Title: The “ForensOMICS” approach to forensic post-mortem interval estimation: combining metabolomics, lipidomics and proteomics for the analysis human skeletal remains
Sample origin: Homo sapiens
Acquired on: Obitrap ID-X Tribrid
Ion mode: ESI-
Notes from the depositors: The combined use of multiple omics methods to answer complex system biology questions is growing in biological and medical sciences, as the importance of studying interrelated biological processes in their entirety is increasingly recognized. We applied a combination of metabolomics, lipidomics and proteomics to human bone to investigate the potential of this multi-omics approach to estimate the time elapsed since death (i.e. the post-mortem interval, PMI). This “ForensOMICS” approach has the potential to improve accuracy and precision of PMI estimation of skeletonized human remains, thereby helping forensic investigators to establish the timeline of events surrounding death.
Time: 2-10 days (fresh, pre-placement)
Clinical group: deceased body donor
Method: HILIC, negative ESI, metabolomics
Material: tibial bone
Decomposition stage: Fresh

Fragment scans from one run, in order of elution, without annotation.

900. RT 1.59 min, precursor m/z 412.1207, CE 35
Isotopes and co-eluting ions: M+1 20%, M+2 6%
112.985	100
68.995	42

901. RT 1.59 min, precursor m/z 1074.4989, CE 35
1028.477	100
568.198	77
333.195	77
999.519	75

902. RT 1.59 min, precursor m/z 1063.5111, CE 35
1017.496	100
946.685	79
1027.489	78
1025.477	70
372.079	52
166.203	49
170.931	47
126.092	39

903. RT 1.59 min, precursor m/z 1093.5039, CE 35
1047.534	100
526.564	64
1093.519	61
616.699	60
928.984	58
306.895	56
434.231	55
352.029	52
204.124	51
267.103	51
106.926	36

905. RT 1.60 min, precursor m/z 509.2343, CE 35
509.233	100
112.985	55
126.843	29
474.500	29
400.036	27
77.025	26

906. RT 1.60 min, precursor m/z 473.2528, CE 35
112.985	100
68.995	29
287.751	3
239.825	3
91.947	3

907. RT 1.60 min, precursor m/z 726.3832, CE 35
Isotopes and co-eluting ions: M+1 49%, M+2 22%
112.986	100
681.337	12
486.426	11
481.026	11
492.979	10
249.919	10
658.842	10

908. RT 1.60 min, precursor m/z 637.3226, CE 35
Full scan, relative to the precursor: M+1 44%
112.985	100
637.331	17
591.293	14
250.129	10
329.733	10
381.760	10
423.374	10
432.301	10
312.860	9

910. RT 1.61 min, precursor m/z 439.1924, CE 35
112.985	100
358.652	31
142.006	31
205.114	30
139.019	27
378.287	26
72.937	26
173.969	25

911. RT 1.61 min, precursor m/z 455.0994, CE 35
112.985	100
68.995	23
409.244	10
391.231	9
381.798	5
255.279	4
226.250	4

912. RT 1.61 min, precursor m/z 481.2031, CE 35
112.985	100
68.995	29
472.387	18
122.131	18
264.901	18
286.191	18
194.937	17

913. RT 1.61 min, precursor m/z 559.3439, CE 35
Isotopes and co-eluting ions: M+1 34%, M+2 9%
112.985	100
113.988	5
524.245	5
524.284	3
480.215	3
187.918	2

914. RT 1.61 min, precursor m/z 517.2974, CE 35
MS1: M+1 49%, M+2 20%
112.985	100
147.311	22
173.411	20
173.401	20
147.301	11
482.235	10
147.320	10
147.291	8
147.329	7
147.340	6
316.458	6
94.449	5
240.371	5
165.843	5
451.643	5
84.473	5
95.702	5

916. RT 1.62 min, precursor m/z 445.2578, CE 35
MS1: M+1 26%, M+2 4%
112.985	100
68.995	36

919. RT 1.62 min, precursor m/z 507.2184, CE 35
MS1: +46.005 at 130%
175.097	100
112.985	80
139.995	17
397.122	16
90.913	15
461.211	15
454.963	15
212.022	14
96.045	14

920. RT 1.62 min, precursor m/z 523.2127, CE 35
112.985	100
477.209	19
523.213	14
252.800	12
173.881	12
341.082	11
265.811	11
108.042	10
92.922	10

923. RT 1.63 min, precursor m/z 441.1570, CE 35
112.985	100
68.995	27
395.203	9
316.981	5
170.092	4
153.067	4
323.903	4
362.745	3
110.024	3
72.000	3
307.736	3
100.917	3
397.181	3
130.838	3

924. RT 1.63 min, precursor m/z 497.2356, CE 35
112.985	100
451.229	74
497.238	12
433.218	9
453.209	8
203.813	8
238.932	8
322.148	8
78.001	7
235.277	7
153.066	7

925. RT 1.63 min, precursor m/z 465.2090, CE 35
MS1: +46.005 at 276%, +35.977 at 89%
112.985	100
89.024	35
465.208	29
427.228	28
133.050	27
429.208	26
153.066	22
255.268	21
323.054	19
279.222	18
113.067	17
99.108	16

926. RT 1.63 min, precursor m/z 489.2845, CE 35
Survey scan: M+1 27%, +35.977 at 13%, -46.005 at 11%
112.985	100
68.995	27
453.245	10
157.086	7
453.209	6
120.089	2

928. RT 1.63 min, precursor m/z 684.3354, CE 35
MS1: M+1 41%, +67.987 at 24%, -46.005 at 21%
112.985	100
638.319	17
638.366	13
129.066	7
172.953	6
506.319	6
651.423	6
526.499	6
242.144	6
114.993	5
166.097	5
392.274	5
314.013	5
174.199	5
407.352	5
411.124	5
470.232	5

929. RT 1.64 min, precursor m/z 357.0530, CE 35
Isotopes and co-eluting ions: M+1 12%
112.985	100
68.995	39
311.134	8
153.066	3
293.124	2

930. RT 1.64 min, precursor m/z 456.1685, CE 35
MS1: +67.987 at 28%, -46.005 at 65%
112.985	100
68.995	33
410.202	23
212.139	5
452.497	4
171.102	4
186.087	4
228.131	4
410.244	4
166.185	3

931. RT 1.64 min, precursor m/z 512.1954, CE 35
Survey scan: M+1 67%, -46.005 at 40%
112.985	100
466.242	37
466.168	5
127.051	5
184.108	5
240.134	4
115.141	4
500.231	4
366.799	4
227.894	4
206.887	4
439.404	4
127.980	4
339.125	4

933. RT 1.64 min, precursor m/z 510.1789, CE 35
112.985	100
464.223	18
326.921	5
223.106	4
190.848	4

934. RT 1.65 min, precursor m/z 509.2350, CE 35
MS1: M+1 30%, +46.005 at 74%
463.229	100
112.985	83
509.232	28
110.024	15
329.232	14
283.174	14
368.974	13
303.204	13
297.154	13
363.772	12
114.136	12
269.840	11
110.988	10

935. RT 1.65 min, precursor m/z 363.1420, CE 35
318.978	100
168.988	99
118.992	39
327.166	7
297.155	6

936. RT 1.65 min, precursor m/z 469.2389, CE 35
112.985	100
424.218	41
68.995	32
226.155	11
424.184	9
294.109	5
186.087	5
137.023	5
380.191	5
393.225	4
214.224	4
436.286	4
327.739	4
143.893	4
257.263	4

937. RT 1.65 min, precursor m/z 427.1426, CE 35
112.985	100
68.995	31
381.190	15
391.175	6
241.129	6
342.977	6
383.203	6
333.715	5
275.239	5
192.802	5
76.947	5
265.817	5
157.164	4
78.948	4
153.066	4
150.136	4
126.067	4

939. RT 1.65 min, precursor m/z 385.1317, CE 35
112.985	100
68.995	29
339.166	23
309.154	5
329.143	4
295.137	3

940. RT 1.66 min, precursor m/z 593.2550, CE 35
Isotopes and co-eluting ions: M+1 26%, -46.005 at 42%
518.242	100
548.251	84
112.985	45
548.287	36
504.257	17
127.050	14
380.193	14
297.155	12
292.848	10
130.158	10
294.183	10
550.261	10
176.945	9
170.093	9
93.946	9
133.149	8

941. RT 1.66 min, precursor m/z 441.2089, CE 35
112.985	100
68.995	34
395.204	18
153.066	3

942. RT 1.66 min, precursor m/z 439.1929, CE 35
112.985	100
68.995	33
393.187	19
439.194	15
395.202	8
127.051	6
170.092	6
396.435	6
133.064	5
93.058	5
96.959	5
98.990	5
426.274	5
252.274	5
359.406	5
114.107	5
188.156	5
73.977	5

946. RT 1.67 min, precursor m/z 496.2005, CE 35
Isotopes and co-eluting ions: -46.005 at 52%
112.985	100
164.071	31
450.251	7
153.066	7
113.071	6
293.209	5
123.896	5
98.973	5
99.864	5
182.214	5

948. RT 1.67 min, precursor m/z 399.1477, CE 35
112.985	100
68.995	41
353.181	21
353.202	8
153.066	7
155.082	6
136.174	5
127.051	4
307.718	4
287.754	4
231.226	4

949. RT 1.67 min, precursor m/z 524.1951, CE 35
112.985	100
478.241	29
113.071	15
127.050	13
147.064	11
256.129	11
141.066	11
257.113	10
441.778	10
173.157	9
141.121	9
207.149	9
96.964	9

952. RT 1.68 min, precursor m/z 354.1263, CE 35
112.985	100
68.995	42
269.160	2

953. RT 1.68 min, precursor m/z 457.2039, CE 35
411.235	100
411.198	69
112.985	65
392.975	19
68.995	18
158.975	13
100.933	13
381.192	9
277.144	9
127.050	9
421.220	8
353.315	8
413.215	8
141.934	8
144.077	8
184.108	8
206.240	7
120.846	7
241.129	7
175.848	7
270.280	7

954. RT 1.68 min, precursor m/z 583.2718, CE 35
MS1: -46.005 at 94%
112.985	100
537.281	91
547.248	54
517.241	37
186.087	26
368.974	24
153.066	24
188.056	18
131.101	17
146.914	16
97.893	16

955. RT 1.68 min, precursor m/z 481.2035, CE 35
435.235	100
112.985	52
435.198	30
415.196	20
127.050	20
68.995	19
437.250	15
277.142	15
295.177	14
144.816	14
180.003	14
285.192	13
296.221	13
169.086	13
172.225	12
385.330	12
226.119	12
445.207	12
126.084	11
373.722	11
162.096	11
